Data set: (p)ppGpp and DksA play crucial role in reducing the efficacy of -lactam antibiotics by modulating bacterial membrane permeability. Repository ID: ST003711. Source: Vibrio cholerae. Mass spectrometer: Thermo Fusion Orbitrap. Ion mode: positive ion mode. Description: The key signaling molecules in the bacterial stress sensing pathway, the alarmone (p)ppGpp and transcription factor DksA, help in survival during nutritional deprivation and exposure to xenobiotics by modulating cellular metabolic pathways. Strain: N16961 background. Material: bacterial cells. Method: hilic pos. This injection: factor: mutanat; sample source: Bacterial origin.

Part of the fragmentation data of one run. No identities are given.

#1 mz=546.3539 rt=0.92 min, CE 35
59.0608 [100] 60.0642 [5]

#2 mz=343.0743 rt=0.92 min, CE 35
62.3239 [17] 64.9808 [16] 68.2494 [17] 72.5555 [17] 72.6455 [15] 100.2954 [15] 105.4083 [16] 143.6847 [15] 173.5341 [69] 343.0752 [100]

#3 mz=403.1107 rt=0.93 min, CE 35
73.0221 [6] 329.7824 [7] 380.7437 [7] 403.1126 [100]

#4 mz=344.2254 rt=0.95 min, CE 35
52.4494 [95] 52.5136 [96] 63.5898 [94] 65.1018 [97] 71.5839 [93] 78.4199 [97] 83.7248 [100] 85.4884 [100] 86.3330 [96] 297.4204 [95]

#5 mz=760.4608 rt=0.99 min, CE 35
81.0702 [3] 86.0606 [4] 95.0861 [4] 210.9777 [100] 211.9811 [9] 212.9753 [4] 550.4952 [5] 588.4483 [3] 760.4636 [65]

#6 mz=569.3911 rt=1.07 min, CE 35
102.0918 [12] 119.0862 [8] 123.1171 [8] 149.8067 [7] 199.1575 [7] 312.2997 [9] 313.3301 [8] 368.3530 [8] 491.0921 [7] 569.3929 [100]

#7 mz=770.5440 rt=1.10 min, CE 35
302.1879 [4] 303.1912 [4] 376.2617 [65] 377.2649 [100] 378.2679 [48] 394.2914 [5]

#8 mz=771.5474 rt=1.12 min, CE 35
302.1877 [4] 303.1910 [5] 376.2611 [47] 377.2645 [100] 378.2673 [86] 379.2699 [32] 394.2910 [4] 395.2942 [4]

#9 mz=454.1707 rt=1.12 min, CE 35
453.1695 [17] 454.1730 [100]

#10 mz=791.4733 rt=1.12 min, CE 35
414.2173 [49] 415.2206 [76] 416.2168 [100]

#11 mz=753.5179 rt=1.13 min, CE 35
57.0703 [4] 209.1293 [3] 293.1870 [4] 294.1905 [3] 302.1876 [7] 303.1911 [8] 376.2611 [67] 377.2645 [100] 378.2672 [47]

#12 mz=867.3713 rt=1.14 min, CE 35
453.1696 [100]

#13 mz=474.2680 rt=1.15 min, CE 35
59.0609 [100] 60.0642 [7]

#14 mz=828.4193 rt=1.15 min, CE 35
414.2173 [100]

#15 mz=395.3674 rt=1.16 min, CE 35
57.0703 [4] 304.1939 [5] 377.2645 [5] 378.2675 [100]

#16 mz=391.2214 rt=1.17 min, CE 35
57.0703 [20] 90.0074 [3] 112.8962 [7] 114.8935 [4] 139.9151 [5] 149.0236 [7] 161.1984 [4] 291.1715 [5] 300.1716 [4] 374.2457 [100]

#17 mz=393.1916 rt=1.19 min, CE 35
209.1295 [4] 292.2034 [3] 293.1873 [4] 302.1877 [7] 376.2614 [100]

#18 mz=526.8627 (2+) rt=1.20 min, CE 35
81.0704 [6] 84.0813 [13] 102.0919 [75] 123.1174 [13] 184.1702 [6] 195.1388 [8] 202.1083 [15] 284.1870 [6] 375.7687 [8] 526.8655 [100]

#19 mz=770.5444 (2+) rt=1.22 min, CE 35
71.0860 [13] 87.0446 [10] 89.0603 [54] 133.0866 [26] 177.1129 [13] 376.2613 [65] 377.2646 [100] 378.2674 [51] 394.2922 [9] 770.5484 [18]

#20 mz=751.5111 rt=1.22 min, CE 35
302.1877 [5] 376.2612 [100]

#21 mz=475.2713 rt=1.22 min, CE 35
59.0608 [100] 60.0577 [4] 60.0641 [9] 112.8962 [3] 139.9153 [4]

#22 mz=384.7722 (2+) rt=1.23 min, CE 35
81.0704 [11] 84.0813 [12] 102.0920 [99] 123.1175 [17] 128.1077 [5] 202.1083 [18] 284.1870 [7] 384.7740 [100] 585.3770 [14] 586.3813 [5]

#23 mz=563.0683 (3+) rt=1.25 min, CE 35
71.0860 [12] 73.0289 [14] 85.1014 [11] 87.0446 [18] 89.0602 [100] 102.0679 [9] 133.0865 [54] 173.5471 [11] 177.1129 [25] 221.1392 [20]

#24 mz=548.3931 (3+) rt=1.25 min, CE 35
71.0860 [17] 73.0289 [18] 80.0548 [12] 85.1015 [10] 87.0445 [19] 89.0602 [100] 102.0920 [20] 133.0866 [68] 177.1130 [29] 221.1390 [13]

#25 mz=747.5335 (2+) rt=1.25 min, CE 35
71.0858 [15] 73.0287 [12] 85.1015 [11] 87.0446 [22] 89.0602 [100] 133.0866 [59] 173.5484 [14] 177.1130 [23] 283.2643 [62] 575.5062 [10]

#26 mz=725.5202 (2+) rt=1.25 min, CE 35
71.0858 [10] 73.0288 [11] 73.0650 [9] 87.0446 [18] 89.0602 [100] 117.0914 [13] 133.0865 [49] 177.1130 [21] 283.2643 [67] 284.2672 [9]

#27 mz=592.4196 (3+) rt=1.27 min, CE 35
71.0858 [12] 73.0288 [19] 73.0652 [12] 85.1015 [12] 87.0444 [15] 89.0602 [100] 133.0866 [60] 177.1129 [26] 199.1260 [13] 221.1391 [22]

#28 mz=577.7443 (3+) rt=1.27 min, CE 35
71.0858 [12] 73.0287 [18] 87.0444 [16] 89.0602 [100] 102.0679 [12] 133.0865 [61] 177.1131 [34] 199.1256 [10] 221.1386 [11] 290.2699 [48]

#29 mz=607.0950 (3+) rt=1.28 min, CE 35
71.0857 [14] 73.0289 [18] 80.0546 [14] 87.0445 [21] 89.0602 [100] 124.0810 [11] 133.0866 [55] 177.1130 [28] 199.1257 [10] 221.1385 [20]

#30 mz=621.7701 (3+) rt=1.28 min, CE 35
71.0859 [13] 73.0287 [17] 87.0445 [20] 89.0602 [100] 117.0914 [12] 133.0866 [58] 177.1128 [34] 199.1259 [13] 221.1391 [22] 377.8063 [11]

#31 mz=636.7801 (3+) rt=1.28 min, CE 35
71.0858 [14] 73.0287 [15] 73.0650 [12] 80.0548 [12] 87.0446 [23] 89.0602 [100] 133.0866 [62] 177.1128 [28] 199.1259 [12] 221.1393 [19]

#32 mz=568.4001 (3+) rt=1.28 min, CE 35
73.0288 [11] 73.0651 [9] 85.1015 [13] 87.0444 [16] 89.0602 [100] 102.0679 [10] 117.0915 [8] 133.0865 [58] 177.1125 [21] 221.1390 [11]

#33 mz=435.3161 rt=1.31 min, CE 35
56.9490 [4] 59.0608 [100] 60.0640 [5] 70.8922 [4] 172.9359 [4]

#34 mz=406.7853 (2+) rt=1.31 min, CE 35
59.0607 [19] 84.0812 [14] 102.0918 [82] 123.1170 [12] 133.0863 [16] 146.1182 [13] 290.2702 [22] 390.2773 [18] 406.7870 [100] 629.4053 [16]

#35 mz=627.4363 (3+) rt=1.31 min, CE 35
73.0287 [23] 73.0652 [11] 87.0444 [24] 89.0602 [100] 102.0678 [13] 133.0866 [77] 150.0013 [14] 177.1129 [21] 199.1260 [10] 255.2325 [14]

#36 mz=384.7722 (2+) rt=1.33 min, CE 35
52.8207 [13] 59.0608 [61] 84.0811 [16] 102.0919 [88] 111.8097 [13] 123.1171 [22] 247.0292 [13] 260.7826 [13] 384.7737 [100] 503.5287 [13]

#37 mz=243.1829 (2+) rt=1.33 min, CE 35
62.0605 [13] 81.0704 [18] 84.0813 [10] 102.0920 [100] 123.1174 [28] 128.1076 [4] 193.1393 [5] 243.1840 [40] 302.1975 [32] 424.3076 [6]

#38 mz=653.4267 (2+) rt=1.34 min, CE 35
87.0445 [15] 89.0602 [77] 90.0634 [6] 111.0447 [5] 133.0865 [44] 177.1131 [12] 227.2015 [100] 228.2050 [7] 636.3900 [15] 653.4225 [9]

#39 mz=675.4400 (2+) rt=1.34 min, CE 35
73.0287 [5] 87.0446 [10] 89.0602 [38] 111.0446 [4] 133.0866 [25] 177.1130 [8] 227.2015 [100] 228.2048 [11] 534.4651 [8] 535.4727 [4]

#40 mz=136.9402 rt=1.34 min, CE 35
55.0018 [98] 91.0549 [100] 104.8874 [90] 112.0884 [93]

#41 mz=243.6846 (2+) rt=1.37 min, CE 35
62.0605 [14] 81.0704 [18] 84.0813 [11] 102.0920 [100] 103.0953 [6] 114.0919 [5] 123.1175 [27] 243.6856 [11] 302.1975 [30] 424.3078 [6]

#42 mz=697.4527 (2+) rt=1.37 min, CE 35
87.0444 [13] 89.0602 [100] 90.0634 [13] 133.0865 [58] 134.0898 [6] 177.1126 [16] 227.2014 [73] 228.2046 [9] 680.4182 [23] 697.4466 [22]

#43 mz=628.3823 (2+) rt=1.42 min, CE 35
87.0445 [19] 89.0602 [100] 111.0445 [8] 133.0865 [65] 177.1128 [17] 239.1496 [8] 283.1766 [7] 327.2024 [7] 611.3593 [24] 611.8595 [8]

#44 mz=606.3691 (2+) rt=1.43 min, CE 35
87.0445 [22] 89.0602 [100] 133.0865 [71] 177.1131 [18] 195.1233 [8] 239.1501 [9] 283.1752 [8] 327.2030 [9] 589.3457 [27] 589.8472 [13]

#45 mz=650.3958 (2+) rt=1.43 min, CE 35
87.0445 [23] 89.0602 [100] 133.0865 [63] 177.1129 [16] 239.1498 [7] 274.2746 [9] 283.1758 [8] 327.2027 [7] 633.3716 [16] 641.8846 [8]

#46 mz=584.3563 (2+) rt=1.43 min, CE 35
87.0446 [12] 89.0602 [58] 114.0920 [11] 133.0866 [33] 177.1130 [11] 548.4193 [11] 549.4232 [22] 566.4303 [57] 567.3323 [14] 567.4335 [100]

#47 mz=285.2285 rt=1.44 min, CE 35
59.0609 [100]

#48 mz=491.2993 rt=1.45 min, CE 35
265.1324 [4] 491.3016 [100]

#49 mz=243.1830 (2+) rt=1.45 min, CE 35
62.0604 [13] 67.0546 [5] 81.0703 [16] 84.0811 [9] 102.0919 [100] 114.0917 [9] 123.1175 [26] 243.1842 [43] 302.1973 [29] 303.2005 [6]

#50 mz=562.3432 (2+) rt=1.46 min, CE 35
87.0444 [19] 89.0602 [100] 112.8960 [13] 133.0865 [70] 173.5489 [9] 177.1126 [20] 239.1501 [12] 331.1767 [9] 545.3185 [38] 545.8210 [16]

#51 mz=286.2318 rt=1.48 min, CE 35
59.0608 [100] 60.0578 [6] 60.0641 [15]

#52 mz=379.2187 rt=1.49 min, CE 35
65.0822 [2] 89.0601 [2] 112.8960 [7] 114.8936 [2] 149.9821 [3] 187.9375 [2] 230.9033 [2] 270.7156 [2] 320.8552 [2] 379.2203 [100]

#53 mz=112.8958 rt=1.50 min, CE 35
59.5060 [34] 59.9996 [34] 70.4401 [34] 112.8963 [100]

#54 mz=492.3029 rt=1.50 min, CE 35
52.9122 [1] 112.8962 [3] 179.1953 [1] 200.2277 [1] 241.2051 [1] 244.3065 [1] 265.1321 [4] 266.1352 [2] 454.7222 [1] 492.3048 [100]

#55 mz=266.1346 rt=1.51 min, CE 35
65.9897 [12] 113.1399 [13] 114.8935 [19] 167.8757 [12] 235.8416 [12] 266.1363 [100]

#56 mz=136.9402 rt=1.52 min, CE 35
61.1128 [36] 81.0703 [100] 112.9874 [41] 116.3823 [39] 123.5682 [40]

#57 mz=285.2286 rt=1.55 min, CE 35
59.0609 [100]

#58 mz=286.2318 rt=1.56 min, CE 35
59.0608 [100] 60.0577 [4] 60.0641 [15]

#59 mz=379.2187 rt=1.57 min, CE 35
52.0322 [3] 86.9210 [3] 91.9879 [3] 112.8961 [11] 114.8939 [5] 117.0040 [3] 174.0819 [4] 379.2203 [100]

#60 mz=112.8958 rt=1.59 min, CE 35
66.9248 [32] 99.0132 [37] 112.8960 [100]

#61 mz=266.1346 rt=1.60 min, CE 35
50.9816 [18] 107.1045 [15] 114.8934 [40] 198.0427 [16] 249.2908 [16] 266.1359 [100]

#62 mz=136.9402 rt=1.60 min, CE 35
91.0546 [72] 94.8613 [75] 98.9581 [64] 119.0358 [100]

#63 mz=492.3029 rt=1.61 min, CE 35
57.0339 [2] 112.8962 [7] 114.8934 [3] 344.8769 [2] 359.9236 [3] 492.3044 [100]

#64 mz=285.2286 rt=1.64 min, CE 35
59.0608 [100]

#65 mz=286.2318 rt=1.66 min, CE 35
59.0608 [100] 60.0577 [5] 60.0641 [13] 114.0918 [3] 114.8936 [4]

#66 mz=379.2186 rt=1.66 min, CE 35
74.0450 [5] 112.8961 [23] 114.8936 [6] 140.8936 [5] 242.7908 [5] 325.9110 [5] 354.1229 [5] 379.2202 [100]

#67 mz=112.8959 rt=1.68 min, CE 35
52.8649 [33] 55.8092 [33] 56.4733 [31] 58.1873 [31] 60.1845 [30] 65.7830 [29] 83.8742 [31] 112.8962 [100]

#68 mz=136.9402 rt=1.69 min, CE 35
70.0710 [69] 81.0703 [100] 110.9921 [76] 122.0184 [70]

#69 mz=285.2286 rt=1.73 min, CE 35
59.0608 [100]

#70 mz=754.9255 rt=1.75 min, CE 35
112.8962 [63] 114.8936 [28] 129.9229 [100] 131.9200 [37] 218.9030 [44] 220.9001 [47] 326.9069 [54] 328.9036 [38] 379.9103 [59] 381.9076 [50]

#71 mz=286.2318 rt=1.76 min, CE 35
59.0608 [100] 95.0178 [9] 114.0917 [9]

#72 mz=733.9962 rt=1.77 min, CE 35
91.9669 [63] 108.9935 [100] 110.9906 [33] 197.9736 [41] 199.9707 [43] 303.9805 [33] 305.9777 [85] 307.9747 [42] 358.9811 [58] 360.9779 [44]

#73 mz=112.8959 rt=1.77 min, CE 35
101.9574 [42] 110.1330 [42] 112.8961 [100]

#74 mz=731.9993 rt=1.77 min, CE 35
91.9669 [60] 108.9935 [100] 110.9907 [22] 197.9735 [47] 199.9709 [33] 303.9807 [50] 305.9777 [73] 307.9748 [21] 356.9839 [36] 358.9812 [72]

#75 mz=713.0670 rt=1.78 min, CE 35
71.0375 [14] 88.0641 [45] 177.0443 [58] 179.0413 [58] 181.0383 [15] 283.0511 [42] 285.0483 [100] 287.0453 [59] 338.0517 [34] 340.0489 [27]

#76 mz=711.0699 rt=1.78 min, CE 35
71.0375 [16] 88.0641 [47] 177.0443 [73] 179.0413 [52] 283.0512 [73] 285.0482 [100] 287.0452 [29] 336.0544 [20] 338.0517 [41] 340.0493 [14]

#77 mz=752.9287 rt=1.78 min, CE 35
112.8963 [59] 129.9229 [100] 131.9199 [27] 218.9028 [57] 220.9002 [31] 324.9103 [48] 326.9073 [69] 377.9140 [22] 379.9108 [74] 381.9083 [39]

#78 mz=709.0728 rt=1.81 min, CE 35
71.0375 [14] 88.0641 [42] 105.0908 [5] 177.0442 [90] 179.0412 [24] 230.0476 [14] 283.0511 [100] 285.0482 [66] 336.0545 [35] 338.0515 [28]

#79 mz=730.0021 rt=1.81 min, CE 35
91.9669 [52] 108.9935 [100] 126.0199 [8] 197.9736 [47] 199.9709 [16] 250.9771 [13] 303.9806 [60] 305.9778 [38] 356.9841 [51] 358.9811 [38]

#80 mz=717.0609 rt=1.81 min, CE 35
88.0641 [43] 90.0612 [26] 177.0443 [33] 179.0413 [71] 181.0384 [42] 285.0482 [60] 287.0453 [100] 289.0424 [50] 340.0489 [35] 342.0459 [31]

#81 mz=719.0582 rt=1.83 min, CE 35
88.0641 [36] 90.0612 [27] 179.0412 [82] 181.0383 [65] 285.0483 [38] 287.0453 [100] 289.0421 [83] 291.0391 [25] 340.0489 [27] 342.0457 [43]

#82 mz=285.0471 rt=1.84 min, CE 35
59.0607 [100] 102.0879 [48] 112.9076 [38] 193.8189 [49] 202.0032 [42] 243.7336 [52] 280.7489 [46]

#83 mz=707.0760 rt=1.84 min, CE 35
71.0375 [5] 88.0641 [31] 177.0443 [72] 194.0709 [3] 230.0481 [10] 283.0511 [100] 336.0550 [34]

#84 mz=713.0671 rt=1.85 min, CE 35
177.0443 [87] 179.0414 [100] 181.0384 [23] 283.0511 [12] 285.0483 [29] 287.0454 [16] 336.0547 [8] 338.0518 [29] 340.0488 [27] 342.0461 [6]

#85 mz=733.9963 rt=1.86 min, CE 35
91.9669 [62] 108.9935 [100] 110.9906 [28] 197.9737 [32] 199.9707 [39] 303.9804 [24] 305.9777 [71] 307.9747 [43] 358.9811 [55] 360.9780 [46]

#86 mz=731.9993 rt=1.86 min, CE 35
91.9669 [66] 108.9935 [100] 110.9906 [20] 197.9736 [45] 199.9706 [30] 303.9807 [45] 305.9776 [67] 356.9841 [28] 358.9811 [55] 360.9781 [21]

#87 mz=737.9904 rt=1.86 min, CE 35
91.9669 [56] 93.9639 [42] 108.9935 [100] 110.9906 [60] 199.9708 [48] 305.9774 [47] 307.9752 [75] 309.9717 [42] 360.9787 [57] 362.9756 [52]

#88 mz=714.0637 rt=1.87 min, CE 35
71.0375 [19] 88.0641 [49] 177.0442 [59] 179.0413 [72] 181.0384 [24] 283.0509 [35] 285.0483 [100] 287.0453 [67] 338.0516 [38] 340.0486 [41]

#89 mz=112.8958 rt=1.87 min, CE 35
52.8171 [74] 87.6123 [74] 100.7096 [68] 112.8964 [100]

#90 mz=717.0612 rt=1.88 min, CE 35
88.0641 [36] 90.0612 [21] 177.0443 [30] 179.0413 [75] 181.0384 [48] 285.0482 [63] 287.0453 [100] 289.0423 [53] 340.0488 [35] 342.0458 [25]

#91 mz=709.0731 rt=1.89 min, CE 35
71.0375 [13] 88.0641 [34] 177.0443 [83] 179.0413 [26] 230.0475 [10] 232.0446 [5] 283.0511 [100] 285.0482 [59] 336.0546 [31] 338.0517 [29]

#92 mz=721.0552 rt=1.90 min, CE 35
88.0641 [37] 90.0611 [46] 177.0442 [21] 179.0412 [55] 181.0384 [66] 287.0453 [79] 289.0424 [100] 291.0393 [40] 342.0452 [35] 344.0433 [22]

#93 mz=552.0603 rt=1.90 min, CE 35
71.0373 [24] 88.0641 [66] 177.0443 [73] 179.0415 [58] 283.0506 [40] 285.0483 [100] 287.0450 [48] 336.0562 [21] 338.0520 [36] 340.0492 [35]

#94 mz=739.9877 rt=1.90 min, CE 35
91.9670 [67] 108.9935 [91] 110.9907 [88] 199.9703 [54] 201.9681 [42] 307.9749 [100] 309.9725 [77] 360.9782 [40] 362.9755 [83] 364.9723 [42]

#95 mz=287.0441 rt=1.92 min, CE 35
79.9085 [78] 79.9114 [73] 88.0315 [75] 187.2033 [90] 258.0696 [100]

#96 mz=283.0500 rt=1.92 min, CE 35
57.0609 [92] 111.1403 [98] 177.9777 [85] 201.0351 [95] 232.9333 [89] 260.1509 [90] 277.3209 [100]

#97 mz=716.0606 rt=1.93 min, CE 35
88.0641 [54] 90.0612 [30] 177.0442 [51] 179.0413 [89] 181.0383 [37] 285.0482 [100] 287.0453 [97] 289.0424 [34] 340.0488 [57] 342.0463 [30]

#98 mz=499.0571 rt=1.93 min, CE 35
71.0374 [24] 88.0641 [100] 90.0609 [34] 93.9020 [11] 176.7982 [11] 177.0441 [63] 179.0414 [74] 205.0195 [11] 285.0484 [17] 352.7331 [11]

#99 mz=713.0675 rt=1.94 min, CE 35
177.0443 [91] 179.0414 [100] 181.0384 [23] 283.0512 [11] 285.0482 [28] 287.0453 [14] 336.0547 [9] 338.0517 [30] 340.0488 [25] 342.0458 [5]

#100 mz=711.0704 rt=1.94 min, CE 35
71.0375 [18] 88.0641 [41] 177.0443 [81] 179.0414 [52] 283.0513 [67] 285.0483 [100] 287.0453 [26] 336.0547 [20] 338.0517 [41] 340.0489 [13]
